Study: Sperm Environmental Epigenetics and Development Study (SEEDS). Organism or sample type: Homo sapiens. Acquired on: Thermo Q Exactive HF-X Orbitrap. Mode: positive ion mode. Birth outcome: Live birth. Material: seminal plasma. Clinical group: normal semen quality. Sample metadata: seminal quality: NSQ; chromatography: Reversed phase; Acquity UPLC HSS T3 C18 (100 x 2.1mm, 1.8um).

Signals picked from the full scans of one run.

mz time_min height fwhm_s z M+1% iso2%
163.9767 7.15 1.9e7 13 - - -
166.9849 7.15 1.1e7 19 - - -
335.1781 7.15 8.8e6 5 - - -
737.1205 7.15 6.2e6 6 2 54 -
737.3711 7.15 4.8e6 5 - - -
590.0982 7.15 4.1e6 6 - - -
120.0809 7.15 2.6e6 8 - - -
547.7776 7.15 1.9e6 6 - - -
776.3886 7.15 1.9e6 8 - - -
810.6016 7.15 1.6e6 13 - - -
549.5257 7.15 1.6e6 11 - - -
173.0288 7.17 2.0e7 13 - - -
139.0730 7.17 1.9e7 17 - - -
506.2863 7.17 9.7e6 6 1 28 -
134.9965 7.17 9.6e6 6 - - -
690.8557 7.17 1.8e6 5 - - -
664.6924 7.17 1.3e6 24 3 103 -
766.5814 7.17 1.0e6 8 - - -
671.8308 7.17 9.8e5 27 - - -
211.1441 7.20 3.9e6 6 - - -
436.2694 7.20 3.0e6 11 - - -
364.2083 7.20 2.1e6 5 - - -
849.4169 7.23 5.1e6 6 2 54 -
679.7345 7.23 3.2e6 5 - - -
849.1662 7.23 3.1e6 6 2 162 -
679.9352 7.23 2.7e6 6 - - -
680.1358 7.23 2.1e6 6 - - -
181.0288 7.23 1.0e6 282 - - -
946.8083 7.25 1.1e6 10 - - -
526.2596 7.25 9.2e5 8 - - -
947.1427 7.25 9.0e5 10 - - -
885.4581 7.28 3.6e6 5 - - -
486.2720 7.28 3.6e6 10 - - -
885.6586 7.28 3.5e6 5 - - -
738.0493 7.28 3.4e6 6 - - -
737.8823 7.28 3.0e6 5 3 87 -
885.2576 7.28 3.0e6 5 - - -
885.8592 7.28 2.2e6 5 - - -
738.3839 7.28 1.8e6 6 - - -
737.7152 7.28 1.1e6 8 - - -
